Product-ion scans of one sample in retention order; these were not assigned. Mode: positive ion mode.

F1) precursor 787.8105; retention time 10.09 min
strong (>30%): 158.962 184.074 226.951 242.921
medium (5-30%): 310.928 378.922 446.901 498.897 592.876 699.453

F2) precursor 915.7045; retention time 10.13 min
strong (>30%): 226.953 469.362 470.359
medium (5-30%): 159.971 336.923 420.896 472.909 572.838 718.553 829.575

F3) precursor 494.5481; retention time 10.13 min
strong (>30%): 208.071 226.952 243.287 291.905 334.796 361.138 381.154 428.121 477.246 492.549

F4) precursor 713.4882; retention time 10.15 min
strong (>30%): 158.964 200.946 216.938 226.953 267.157 268.942 304.967 447.932 611.434 643.526

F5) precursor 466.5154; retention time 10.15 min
strong (>30%): 200.952 207.146 214.261 221.188 235.028 243.286 265.967 285.008 361.042 463.313

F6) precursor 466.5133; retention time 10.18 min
strong (>30%): 135.006 158.967 191.103 226.947 227.966 361.224
medium (5-30%): 224.838 295.139 399.167 464.295

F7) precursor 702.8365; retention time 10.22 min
strong (>30%): 226.949 362.927
medium (5-30%): 158.963 216.933 227.952 294.938 393.296 430.913 498.923 638.460

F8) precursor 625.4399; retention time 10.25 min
strong (>30%): 200.949 207.214 216.920 226.952 285.113 353.044 453.328 622.428 623.442 623.479

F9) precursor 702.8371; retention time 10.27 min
strong (>30%): 226.951
medium (5-30%): 150.128 158.964 160.967 249.159 294.940 307.218 359.871 362.925 498.910

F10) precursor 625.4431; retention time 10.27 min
strong (>30%): 200.958 216.923 218.914 226.951 234.961 265.979 319.243 355.244 362.917 470.351

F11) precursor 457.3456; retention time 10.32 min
strong (>30%): 130.973 158.968 160.052 184.888 211.111 242.872 252.885 252.907 274.152 455.328

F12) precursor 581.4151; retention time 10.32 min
strong (>30%): 129.986 158.962 174.937 226.944 239.949 240.962 242.928 294.932 560.417 579.352

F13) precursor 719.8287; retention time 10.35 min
strong (>30%): 226.950
medium (5-30%): 158.964 174.950 243.940 250.158 308.884 311.928 362.926 378.915 430.927

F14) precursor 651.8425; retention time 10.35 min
strong (>30%): 226.953
medium (5-30%): 159.969 243.941 257.083 279.985 297.281 311.935 313.075 336.927 566.853

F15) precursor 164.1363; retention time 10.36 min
strong (>30%): 134.097 135.102
medium (5-30%): 79.053 119.073 120.082 136.105 146.091 148.112 149.119 164.140

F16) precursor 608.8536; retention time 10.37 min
strong (>30%): 129.987 200.951
medium (5-30%): 158.960 265.963 283.264 312.295 336.928 401.285 425.172 435.339

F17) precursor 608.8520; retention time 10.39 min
strong (>30%): 200.951
medium (5-30%): 129.984 130.986 158.960 198.952 201.951 226.948 319.226 336.924 420.837

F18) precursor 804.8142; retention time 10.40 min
strong (>30%): 158.963 226.948
medium (5-30%): 273.222 311.037 362.921 430.914 498.896 530.863 574.046 600.868

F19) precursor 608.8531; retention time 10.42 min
strong (>30%): 200.953 226.950
medium (5-30%): 90.975 158.964 201.952 202.953 242.926 265.967 393.321 455.335

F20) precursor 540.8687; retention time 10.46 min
strong (>30%): 200.951
medium (5-30%): 90.979 129.987 132.987 135.001 197.985 201.952 467.337 501.414 538.364

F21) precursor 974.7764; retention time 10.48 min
strong (>30%): 226.950 362.926 430.914 498.902 566.887 634.871
medium (5-30%): 226.973 294.929 499.904 635.887

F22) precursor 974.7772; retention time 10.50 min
strong (>30%): 226.949 362.931 430.911 494.557 498.900 566.887 634.878
medium (5-30%): 325.107 495.562 702.864

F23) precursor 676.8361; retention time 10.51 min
strong (>30%): 158.972 226.946 268.937 294.945 336.924 362.923 401.942 404.914 540.891
medium (5-30%): 472.907

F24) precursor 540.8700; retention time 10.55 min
strong (>30%): 129.988 200.950
medium (5-30%): 93.071 119.050 158.963 191.097 198.956 226.947 265.955 298.931

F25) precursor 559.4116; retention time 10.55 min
strong (>30%): 158.968 197.975 200.951 216.927 218.919 226.951 557.451
medium (5-30%): 285.101 447.905 557.523

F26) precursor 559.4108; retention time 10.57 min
strong (>30%): 158.965 162.015 200.951 216.928 218.921 226.953 284.812 357.194 521.125 557.420

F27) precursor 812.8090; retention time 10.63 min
strong (>30%): 150.128 226.950 430.913 472.905 540.885
medium (5-30%): 294.934 404.919 469.918 495.563 608.881

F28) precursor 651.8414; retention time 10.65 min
strong (>30%): 158.960 226.948 243.944
medium (5-30%): 176.946 294.930 311.929 379.902 570.847 649.456 649.499

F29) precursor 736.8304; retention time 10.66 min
strong (>30%): 226.951 362.927 430.909
medium (5-30%): 158.963 261.180 295.191 498.904 634.865 666.841 702.871

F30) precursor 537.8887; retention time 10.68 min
strong (>30%): 129.986 132.986 197.977 200.951 226.949 250.252 262.251 280.264
medium (5-30%): 158.960 256.266

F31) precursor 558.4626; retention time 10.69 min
strong (>30%): 218.924 226.950
medium (5-30%): 158.962 190.959 243.946 277.139 305.956 353.086 491.322 555.857

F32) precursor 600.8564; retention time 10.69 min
strong (>30%): 158.961 226.949 362.924 558.487
medium (5-30%): 179.106 200.951 228.947 239.121 248.063 496.391

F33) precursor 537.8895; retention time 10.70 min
strong (>30%): 262.253
medium (5-30%): 119.085 200.952 226.955 250.252 263.255 280.262 281.263
weak (<5%): 129.986 256.266

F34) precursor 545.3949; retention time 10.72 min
strong (>30%): 133.985 135.002 154.096 200.943 211.126 272.944 276.937 293.124 361.312 543.224

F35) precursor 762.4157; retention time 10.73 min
strong (>30%): 158.964 226.950 336.923 362.931 558.480
medium (5-30%): 200.965 218.916 378.997 494.569 559.490

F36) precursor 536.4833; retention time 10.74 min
strong (>30%): 262.252
medium (5-30%): 94.067 158.963 250.253 251.258 256.267 263.256 280.264 281.267
weak (<5%): 200.959

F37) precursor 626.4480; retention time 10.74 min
strong (>30%): 558.487 559.492
medium (5-30%): 158.969 200.954 226.949 230.942 311.307 557.492 560.486 623.455

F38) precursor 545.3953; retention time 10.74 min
strong (>30%): 129.987 179.109 193.113 216.926 226.946 230.933 244.955 277.289 445.315 501.380

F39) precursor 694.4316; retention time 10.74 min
strong (>30%): 216.924 226.952 558.488 559.488
medium (5-30%): 158.964 176.007 200.948 284.922 352.902 560.498

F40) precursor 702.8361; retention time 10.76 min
strong (>30%): 226.951
medium (5-30%): 158.963 227.954 294.938 362.927 430.918
weak (<5%): 159.094 326.887 564.430 566.885

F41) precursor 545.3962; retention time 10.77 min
strong (>30%): 135.001 158.966 173.080 214.963 226.948 227.054 383.310 475.223 543.120 543.453

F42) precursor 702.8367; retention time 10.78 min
strong (>30%): 226.951
medium (5-30%): 158.964 227.960 228.957 265.966 294.942 362.926 430.914 431.920
weak (<5%): 159.970

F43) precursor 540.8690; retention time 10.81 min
strong (>30%): 129.985 135.003 158.965 200.952 305.159
medium (5-30%): 73.973 226.949 291.880 312.870 438.289

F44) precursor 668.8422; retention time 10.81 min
strong (>30%): 226.950
medium (5-30%): 158.966 362.931 394.880 430.905 465.223 498.900 499.899 566.899 567.913

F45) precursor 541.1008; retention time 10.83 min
strong (>30%): 200.951 226.953
medium (5-30%): 129.982 132.966 133.978 158.962 200.985 362.921 539.266 539.333

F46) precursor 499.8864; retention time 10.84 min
strong (>30%): 158.963 226.951
medium (5-30%): 90.977 159.964 218.920 226.987 227.956 228.956 496.589 497.572

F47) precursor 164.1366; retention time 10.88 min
strong (>30%): 120.081 134.097 135.103 148.112 149.118
medium (5-30%): 91.056 95.069 107.074 121.088 136.109

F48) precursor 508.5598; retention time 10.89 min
strong (>30%): 106.949 112.076 129.991 221.970 226.949 242.280 242.922 270.314 271.309 371.155

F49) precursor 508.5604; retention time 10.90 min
strong (>30%): 107.972 242.282 269.118 325.806 341.208 364.366 371.169 382.295 393.095 506.595

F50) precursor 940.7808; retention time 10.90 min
strong (>30%): 226.953 362.926
medium (5-30%): 150.125 227.949 363.929 430.914 498.912 702.876 802.846 937.660

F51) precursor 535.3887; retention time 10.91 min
strong (>30%): 158.963 197.975 226.952
medium (5-30%): 129.992 219.130 298.932 417.049 418.391 520.549 533.515

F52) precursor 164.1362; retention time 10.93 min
strong (>30%): 120.082 134.099 135.105 148.112
medium (5-30%): 121.090 130.067 132.081 134.127 136.108 149.119

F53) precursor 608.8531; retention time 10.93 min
strong (>30%): 200.954 226.952 265.963 336.932 404.912
medium (5-30%): 90.980 269.005 271.134 362.917 401.938

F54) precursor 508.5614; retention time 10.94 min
strong (>30%): 158.961 181.086 226.956 242.282 270.316 335.221 371.172 372.187 397.944 506.570

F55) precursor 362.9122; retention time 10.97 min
strong (>30%): 90.976 158.964 226.949
medium (5-30%): 159.972 228.785 230.061 240.059 242.048 269.307 297.070

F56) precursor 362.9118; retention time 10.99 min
strong (>30%): 158.965
medium (5-30%): 90.974 158.933 161.967 226.954 230.060 240.065 242.050 268.288 347.176

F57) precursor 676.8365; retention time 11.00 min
strong (>30%): 226.949 265.960 336.925 404.916 430.924 472.904
medium (5-30%): 158.976 200.951 256.184 362.928

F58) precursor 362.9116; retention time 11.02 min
strong (>30%): 158.963 226.947
medium (5-30%): 91.978 160.972 203.103 230.062 232.062 240.060 360.664 361.258

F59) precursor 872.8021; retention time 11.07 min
strong (>30%): 226.950 362.922 430.916 498.902 806.605
medium (5-30%): 227.961 395.287 500.885 566.892 828.598

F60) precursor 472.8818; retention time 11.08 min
strong (>30%): 200.952 226.947 336.930
medium (5-30%): 158.969 205.108 243.947 311.159 399.150 470.844 471.345

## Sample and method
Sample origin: Acropora yongei
MS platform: maXis
Material: coral tissue extract
Extract: 70% methanol
Method: C18 UPLC, positive ESI, maXis Q-TOF
Study: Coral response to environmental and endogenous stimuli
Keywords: coral, bleaching, growth, ontogeny
